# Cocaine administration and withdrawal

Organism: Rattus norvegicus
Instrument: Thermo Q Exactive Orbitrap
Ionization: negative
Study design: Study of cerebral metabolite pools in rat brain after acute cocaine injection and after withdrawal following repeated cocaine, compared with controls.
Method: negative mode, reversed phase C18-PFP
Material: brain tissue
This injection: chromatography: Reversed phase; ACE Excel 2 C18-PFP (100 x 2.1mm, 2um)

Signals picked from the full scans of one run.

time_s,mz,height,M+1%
51,383.2,2.9e4,22
51,549.0,1.7e4,36
51,342.1,1.3e4,21
51,705.1,7.9e3,-
51,424.2,6.9e3,-
51,201.1,7.4e3,-
51,288.2,5.9e3,-
52,892.9,3.1e4,38
52,950.3,9.1e3,-
52,181.1,7.7e3,-
52,197.1,2.1e4,17
52,620.0,9.3e3,-
52,334.3,8.7e3,-
52,770.1,2.6e4,39
52,196.1,1.3e4,-
52,125.0,1.0e4,-
52,292.1,8.0e3,30
52,700.2,7.1e3,69
52,683.0,6.6e3,41
53,222.0,3.9e4,15
53,236.1,1.4e4,-
53,215.2,6.2e3,-
53,325.2,6.1e3,32
54,276.0,8.0e3,26
54,208.1,2.2e4,17
54,359.1,2.1e4,30
54,166.1,6.0e3,-
55,455.8,1.2e4,28
55,647.0,1.1e4,33
55,354.1,6.3e3,-
55,387.0,2.1e4,25
55,817.0,2.1e4,33
55,262.1,9.7e3,-
55,178.1,7.8e3,-
55,414.0,5.8e3,-
56,763.2,1.2e4,-
56,820.1,8.4e3,-
56,874.0,7.5e3,48
56,687.0,5.7e3,-
57,605.0,1.4e4,37
57,382.2,9.3e3,-
57,839.2,8.3e3,49
57,332.2,7.0e3,-
57,587.1,6.6e3,-
57,710.8,6.4e3,39
57,545.3,5.9e3,29
57,318.1,1.6e4,12
58,212.1,6.6e3,-
59,222.1,1.3e4,-
59,294.1,1.3e4,16
59,199.1,1.3e4,-
59,418.9,1.1e4,-
59,513.2,6.9e3,19
59,335.2,6.5e3,38
59,333.1,8.9e3,27
59,228.1,6.0e3,-
59,229.1,5.6e3,-
60,265.1,2.1e4,-
60,309.2,1.5e4,22
60,540.2,1.3e4,16
60,346.2,8.4e3,25
60,681.0,7.1e3,-
60,482.2,7.1e3,35
60,123.1,3.4e4,14
60,167.0,1.2e4,-
60,833.1,1.1e4,29
61,949.1,1.8e4,36
61,604.9,1.3e4,-
61,587.0,8.4e3,-
61,503.0,7.5e3,25
61,545.2,6.2e3,-
61,853.0,6.0e3,60
61,357.1,1.5e4,16
61,187.1,9.4e3,-
61,205.0,7.1e3,-
62,971.1,2.0e4,29
62,245.2,2.0e4,16
62,647.0,6.4e3,38
62,487.1,9.8e3,20
63,111.0,1.1e4,-
63,847.2,1.1e4,44
63,542.3,6.5e3,29
63,372.1,2.5e4,18
63,243.1,2.2e4,16
64,858.1,1.9e4,37
64,249.0,1.2e4,22
64,342.1,2.7e4,23
64,303.0,1.7e4,21
64,163.1,1.1e4,-
64,340.5,9.2e3,-
64,441.2,8.4e3,47
64,146.1,8.0e3,-
64,162.0,6.8e3,-
65,296.9,1.2e4,18
65,817.0,1.1e4,51
65,310.1,7.6e3,-
65,300.0,2.4e4,17
65,299.3,1.5e4,-
65,154.1,7.3e3,-
66,230.1,1.2e4,-
